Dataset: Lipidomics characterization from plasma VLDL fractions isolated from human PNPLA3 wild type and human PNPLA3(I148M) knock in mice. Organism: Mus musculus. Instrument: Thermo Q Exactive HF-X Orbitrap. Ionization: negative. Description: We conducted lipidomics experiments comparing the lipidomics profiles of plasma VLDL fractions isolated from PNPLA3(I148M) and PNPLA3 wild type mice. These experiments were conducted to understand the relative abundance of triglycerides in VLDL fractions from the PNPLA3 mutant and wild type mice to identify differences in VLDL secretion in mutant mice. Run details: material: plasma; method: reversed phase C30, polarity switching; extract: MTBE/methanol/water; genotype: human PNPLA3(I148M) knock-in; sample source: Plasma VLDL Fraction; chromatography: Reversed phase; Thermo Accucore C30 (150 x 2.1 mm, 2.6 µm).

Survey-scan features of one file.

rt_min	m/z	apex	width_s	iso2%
21.96	229.108	8.2e4	8	-
21.96	585.535	6.8e4	5	-
21.96	228.994	5.8e4	6	-
21.97	250.160	9.2e4	15	-
21.99	267.010	1.2e5	5	-
21.99	514.922	9.8e4	30	-
21.99	257.940	9.3e4	6	-
21.99	578.870	8.1e4	9	-
21.99	231.048	7.0e4	12	-
21.99	836.817	6.3e4	4	-
22.00	536.864	1.8e5	38	-
22.00	269.140	1.0e5	7	-
22.00	584.906	9.6e4	27	-
22.00	208.049	5.2e4	6	-
22.02	341.109	9.6e4	11	-
22.02	250.981	9.3e4	6	-
22.02	371.169	8.2e4	13	-
22.02	497.440	8.0e4	12	-
22.02	244.107	7.8e4	45	-
22.02	548.884	6.2e4	7	-
22.03	293.103	6.6e4	11	-
22.03	588.836	6.1e4	5	-
22.06	248.730	1.6e5	5	-
22.06	762.602	1.6e5	15	-
22.06	243.060	1.2e5	114	-
22.06	248.829	1.2e5	15	-
22.06	344.091	1.2e5	13	-
22.06	315.142	7.1e4	18	-
22.06	472.912	6.5e4	7	-
22.08	736.586	1.2e5	55	-
22.08	264.934	8.4e4	12	-
22.08	440.420	7.8e4	7	-
22.08	212.911	7.4e4	10	-
22.08	390.871	7.0e4	8	-
22.09	597.546	2.0e5	53	-
22.09	300.976	1.3e5	64	-
22.09	399.960	1.1e5	34	-
22.09	542.855	7.7e4	6	-
22.11	331.113	8.5e4	5	-
22.11	301.524	7.8e4	6	-
22.11	297.153	6.4e4	9	-
22.12	262.124	1.0e5	10	-
22.12	385.135	9.4e4	16	-
22.14	468.451	1.1e5	48	-
22.14	572.888	1.0e5	8	-
22.14	227.093	5.8e4	4	-
22.15	719.587	1.0e5	18	-
22.17	249.023	1.1e5	5	-
22.17	852.965	9.7e4	12	-
22.17	400.109	7.3e4	14	-
22.17	469.427	5.7e4	11	-
22.18	249.150	1.2e5	17	-
22.19	621.620	1.9e5	34	-
22.19	836.816	1.1e5	10	-
22.19	793.630	1.0e5	24	-
22.19	294.179	1.0e5	17	-
22.19	506.872	8.5e4	10	-
22.19	568.891	6.7e4	4	-
22.21	557.503	8.9e4	30	-
22.21	286.116	8.1e4	26	-
22.21	215.128	5.3e4	5	-
22.22	594.964	9.5e4	5	-
22.22	230.041	9.3e4	72	-
22.22	202.918	7.0e4	10	-
22.24	807.781	1.7e5	117	-
22.24	458.895	1.1e5	105	-
22.24	864.846	1.0e5	9	-
22.24	249.219	9.1e4	8	-
22.24	228.905	5.7e4	7	-
22.25	248.731	1.6e5	24	-
22.25	213.099	1.2e5	10	-
22.25	482.467	1.0e5	51	-
22.27	247.094	1.3e5	46	-
22.27	225.897	1.0e5	19	-
22.27	656.886	9.9e4	16	-
22.27	588.835	9.9e4	15	-
22.28	542.487	1.1e5	48	-
22.28	525.471	9.2e4	15	-
22.30	496.482	1.0e5	18	-
22.30	362.876	8.7e4	15	-
22.30	636.640	8.0e4	8	-
22.30	372.127	6.1e4	6	-
22.31	247.794	1.1e5	30	-
22.31	250.160	9.1e4	15	-
22.31	552.545	6.2e4	10	-
22.33	650.655	1.0e5	27	-
22.33	570.890	9.6e4	19	-
22.33	705.715	9.4e4	32	-
22.34	292.090	1.4e5	40	-
22.34	267.011	9.6e4	9	-
22.34	622.624	9.2e4	13	-
22.34	229.916	8.4e4	10	-
22.34	719.587	7.4e4	15	-
22.34	544.967	7.2e4	7	-
22.36	428.964	2.1e5	62	-
22.36	482.958	1.5e5	59	-
22.36	494.853	8.9e4	23	-
22.36	276.104	8.9e4	11	-
22.37	586.838	1.4e5	6	-
22.37	702.589	1.2e5	36	-
22.37	257.126	9.5e4	10	-
22.37	680.666	8.9e4	19	-
22.37	266.910	8.2e4	12	-
22.38	224.982	1.7e5	22	-
22.38	625.577	1.7e5	61	-
22.38	798.608	1.4e5	55	-
22.38	221.154	1.1e5	55	-
22.38	236.930	1.0e5	22	-
22.38	204.970	9.9e4	24	-
22.38	314.109	9.1e4	17	-
22.38	371.169	7.8e4	17	-
22.38	300.976	7.5e4	5	-
22.38	590.832	6.3e4	9	-
22.40	249.213	1.0e5	14	-
22.40	244.107	9.0e4	14	-
22.40	394.977	7.0e4	10	-
22.41	838.949	1.4e5	55	-
22.41	278.111	1.2e5	20	-
22.41	315.082	9.6e4	18	-
22.41	253.089	7.9e4	4	-
22.43	724.690	1.9e5	45	-
22.43	891.875	1.5e5	29	-
22.43	598.549	1.1e5	20	-
22.43	836.815	1.0e5	10	-
22.43	585.535	9.4e4	20	-
22.43	342.054	8.7e4	11	-
22.43	501.442	8.6e4	10	-
22.43	508.869	8.5e4	4	-
22.43	297.153	7.8e4	7	-
22.43	584.906	7.1e4	6	-
22.44	681.641	1.1e5	63	-
22.44	262.990	1.1e5	35	-
22.44	472.407	9.4e4	8	-
22.44	664.670	7.9e4	9	-
22.46	390.871	1.1e5	19	-
22.46	426.951	1.0e5	31	-
22.46	586.904	8.5e4	9	-
22.47	814.602	2.0e5	36	-
22.47	467.949	9.6e4	24	-
22.47	202.918	8.5e4	7	-
22.47	333.938	8.0e4	10	-
22.47	620.865	7.2e4	6	-
22.47	606.849	6.5e4	9	-
22.49	570.517	1.3e5	166	-
22.49	737.582	8.3e4	10	-
22.50	257.940	1.5e5	61	-
22.50	808.785	1.2e5	39	-
22.50	362.876	1.0e5	20	-
22.52	780.753	1.7e5	47	-
22.52	229.937	8.3e4	15	-
22.52	793.630	7.9e4	10	-
22.52	227.115	6.0e4	7	-
22.53	346.872	1.8e5	13	-
22.53	540.858	1.8e5	209	-
22.53	500.785	1.7e5	8	-
22.53	498.786	1.6e5	7	-
22.53	348.870	1.1e5	13	-
22.53	456.898	1.0e5	19	-
22.53	557.504	9.0e4	14	-
22.53	237.088	7.8e4	7	-
22.54	219.098	1.1e5	10	-
22.54	230.041	8.6e4	11	-
22.54	301.526	8.4e4	9	-
22.54	1011.873	6.8e4	6	-
22.56	529.472	1.3e5	29	-
22.56	588.835	8.7e4	6	-
22.57	352.854	1.8e5	7	-
22.57	613.567	1.1e5	9	-
22.57	585.535	1.0e5	9	-
22.57	231.049	8.9e4	10	-
22.57	506.873	8.7e4	15	-
22.59	653.609	1.3e5	20	-
22.59	269.140	1.3e5	32	-
22.60	864.847	1.3e5	39	-
22.60	584.841	8.5e4	12	-
22.60	496.483	7.9e4	5	-
22.62	664.671	1.2e5	16	-
22.63	752.721	2.0e5	61	-
22.63	236.106	1.4e5	48	-
22.63	863.844	1.2e5	61	-
22.63	300.131	6.6e4	6	-
22.66	224.980	1.9e5	18	-
22.66	542.855	1.1e5	30	-
22.66	594.964	1.0e5	19	-
22.68	892.878	1.2e5	14	-
22.68	556.871	1.2e5	39	-
22.68	247.794	9.0e4	7	-
22.68	460.892	8.9e4	5	-
22.69	243.060	9.8e4	19	-
22.71	249.150	1.4e5	36	-
22.71	653.609	1.2e5	21	-
22.71	458.392	6.8e4	10	-
22.72	511.474	2.1e5	14	-
22.72	278.111	1.7e5	39	-
22.72	218.078	1.7e5	44	-
22.72	482.467	1.5e5	18	-
22.72	508.894	1.3e5	32	-
22.72	486.952	1.2e5	15	-
22.72	852.965	1.2e5	71	-
22.73	264.935	1.8e5	11	-
22.73	294.953	1.5e5	11	-
22.73	227.028	1.3e5	16	-
22.73	646.858	1.2e5	5	-
22.73	327.093	1.0e5	13	-
22.73	317.966	9.2e4	5	-
22.75	743.596	2.0e5	9	-
22.75	414.125	1.9e5	11	-
22.75	443.151	1.9e5	17	-
22.75	435.895	1.9e5	8	-
22.75	707.694	1.9e5	11	-
22.75	579.573	1.8e5	15	-
22.75	455.152	1.8e5	14	-
22.75	371.902	1.7e5	10	-
22.75	651.631	1.7e5	13	-
22.75	539.506	1.7e5	12	-
22.75	321.944	1.7e5	5	-
22.75	595.569	1.7e5	16	-
22.75	401.926	1.6e5	8	-
22.75	265.951	1.6e5	6	-
22.75	489.930	1.6e5	7	-
22.75	314.109	1.5e5	17	-
22.75	244.107	1.5e5	40	-
22.75	470.973	1.5e5	8	-
22.75	343.926	1.5e5	4	-
22.75	733.746	1.4e5	11	-
22.75	273.121	1.4e5	60	-
22.75	386.130	1.4e5	18	-
22.75	402.886	1.4e5	5	-
22.75	301.077	1.3e5	10	-
22.75	241.095	1.3e5	15	-
22.75	608.608	1.3e5	8	-
22.75	737.582	1.2e5	10	-
22.75	376.904	1.2e5	4	-
22.75	375.164	1.2e5	9	-
22.75	262.124	1.1e5	11	-
22.75	323.036	1.1e5	4	-
22.75	364.878	1.0e5	7	-
22.75	208.049	1.0e5	10	-
22.75	352.854	1.0e5	11	-
22.75	213.099	9.7e4	24	-
22.75	557.917	9.4e4	9	-
22.75	301.525	9.4e4	7	-
22.75	468.898	8.9e4	6	-
22.75	291.087	8.2e4	4	-
22.75	369.338	8.2e4	11	-
22.76	308.916	2.1e5	4	-
22.76	535.936	2.1e5	7	-
22.76	593.589	2.1e5	13	-
22.76	510.882	2.0e5	10	-
22.76	538.529	2.0e5	3	-
22.76	455.412	1.9e5	25	-
22.76	705.715	1.9e5	9	-
22.76	346.998	1.9e5	9	-
22.76	623.600	1.9e5	8	-
22.76	439.889	1.9e5	8	-
22.76	607.605	1.8e5	9	-
22.76	421.942	1.8e5	6	-
22.76	691.699	1.8e5	10	-
22.76	650.655	1.7e5	7	-
22.76	378.919	1.7e5	8	-
22.76	367.907	1.6e5	12	-
22.76	525.471	1.5e5	8	-
22.76	365.135	1.5e5	7	-
22.76	446.907	1.5e5	7	-
22.76	719.730	1.4e5	10	-
22.76	761.777	1.4e5	8	-
22.76	292.090	1.4e5	39	-
22.76	400.910	1.3e5	10	-
22.76	559.441	1.1e5	4	-
22.76	342.054	1.0e5	18	-
22.76	387.164	1.0e5	13	-
22.76	721.710	9.9e4	5	-
22.76	497.440	9.9e4	16	-
22.76	400.109	9.3e4	8	-
22.76	427.157	9.2e4	7	-
22.76	403.159	8.6e4	6	-
22.76	345.103	8.2e4	6	-
22.78	551.542	2.1e5	9	-
22.78	204.970	1.8e5	10	-
22.78	713.621	1.8e5	17	-
22.78	296.891	1.6e5	4	-
22.78	656.886	1.6e5	21	-
22.78	735.725	1.5e5	22	-
22.78	578.870	1.4e5	6	-
22.78	469.914	1.4e5	8	-
22.78	304.127	1.4e5	25	-
22.78	763.756	1.2e5	9	-
22.78	399.150	1.2e5	13	-
22.78	514.922	1.2e5	43	-
22.78	457.920	1.1e5	5	-
22.78	280.083	1.1e5	6	-
22.78	362.942	9.7e4	7	-
22.78	820.822	8.5e4	3	-
22.78	341.159	8.1e4	11	-
22.79	253.089	1.7e5	12	-
22.79	428.102	1.7e5	17	-
22.79	567.537	1.5e5	16	-
22.79	680.667	1.3e5	11	-
22.79	267.011	1.3e5	10	-
22.79	524.513	1.3e5	9	-
22.79	225.897	1.2e5	35	-
22.79	331.113	1.2e5	4	-
22.79	262.990	1.2e5	33	-
22.79	257.126	1.2e5	15	-
22.79	719.587	1.2e5	31	-
22.79	586.838	1.1e5	40	-
22.81	407.146	9.3e4	6	-
22.81	444.892	9.1e4	8	-
22.82	200.919	1.1e5	49	-
22.82	708.699	9.0e4	8	-
22.82	462.324	8.0e4	16	-
22.84	544.968	9.0e4	7	-
22.84	213.099	7.9e4	5	-
22.85	456.898	1.2e5	22	-
22.85	255.110	1.1e5	7	-
22.85	274.977	9.7e4	4	-
22.85	854.962	9.1e4	13	-
22.85	429.357	6.9e4	9	-
22.85	727.601	6.5e4	5	-
22.87	224.984	2.0e5	26	-
22.87	248.730	1.5e5	22	-
22.88	300.976	9.4e4	29	-
22.88	522.912	8.6e4	8	-
22.90	529.472	1.5e5	59	-
22.90	613.567	8.6e4	6	-
22.91	239.129	9.9e4	9	-
22.94	556.871	1.2e5	31	-
22.94	236.930	8.5e4	6	-
22.94	506.873	8.0e4	12	-
22.95	269.140	1.3e5	25	-
22.95	247.094	1.2e5	47	-
22.95	371.902	9.9e4	7	-
22.95	303.132	8.0e4	11	-
22.97	466.945	1.1e5	68	-
22.97	315.103	1.1e5	10	-
22.97	250.160	1.0e5	20	-
22.97	246.978	7.1e4	6	-
22.98	257.126	1.2e5	9	-
22.98	331.113	1.2e5	13	-
22.98	247.794	9.1e4	11	-
22.98	227.093	7.8e4	13	-
23.00	202.918	8.9e4	18	-
23.01	607.605	1.3e5	25	-
23.01	426.985	1.2e5	9	-
23.01	383.353	1.0e5	46	-
23.01	262.124	8.6e4	12	-
23.03	705.715	9.7e4	14	-
23.03	212.911	7.8e4	6	-
23.04	494.852	8.3e4	16	-
23.06	276.104	8.8e4	13	-
23.06	400.109	6.7e4	8	-
23.06	257.139	5.6e4	7	-
23.07	426.951	1.0e5	40	-
23.07	249.117	9.6e4	11	-
23.07	267.011	9.3e4	6	-
23.07	208.073	7.9e4	10	-
23.09	367.907	1.1e5	17	-
23.10	681.641	1.2e5	5	-
23.10	221.154	1.1e5	23	-
23.10	440.420	1.1e5	12	-
23.10	301.525	8.5e4	14	-
23.12	490.859	9.8e4	9	-
23.12	626.580	8.3e4	9	-
23.12	285.968	8.0e4	9	-
23.13	736.586	1.2e5	76	-
23.13	243.060	1.1e5	25	-
23.13	522.911	1.1e5	11	-
23.13	572.888	1.0e5	13	-
23.13	486.952	1.0e5	13	-
23.13	892.878	9.2e4	10	-
23.13	237.088	8.8e4	27	-
23.13	275.137	8.7e4	6	-
23.13	229.937	8.1e4	4	-
23.13	401.925	7.4e4	14	-
23.15	594.964	1.1e5	24	-
23.15	358.087	1.1e5	36	-
23.15	361.148	8.9e4	11	-
23.15	623.599	7.7e4	5	-
23.16	486.424	1.3e5	56	-
23.16	521.915	1.1e5	42	-
23.16	286.116	9.6e4	4	-
23.17	542.486	1.5e5	49	-
23.17	653.609	1.3e5	73	-
23.17	264.935	1.1e5	16	-
23.17	836.815	1.1e5	26	-
23.17	864.847	9.6e4	17	-
23.17	250.161	8.6e4	6	-
23.17	544.967	7.7e4	13	-
23.17	229.108	6.7e4	6	-
23.19	891.875	1.4e5	40	-
23.19	838.949	1.4e5	39	-
23.19	454.436	1.1e5	14	-
23.19	466.945	1.1e5	25	-
23.19	341.109	9.2e4	13	-
23.19	212.988	7.5e4	13	-
23.19	204.970	7.2e4	17	-
23.20	325.034	8.6e4	6	-
23.20	344.091	8.5e4	14	-
23.22	249.150	1.1e5	38	-
23.22	568.892	8.1e4	14	-
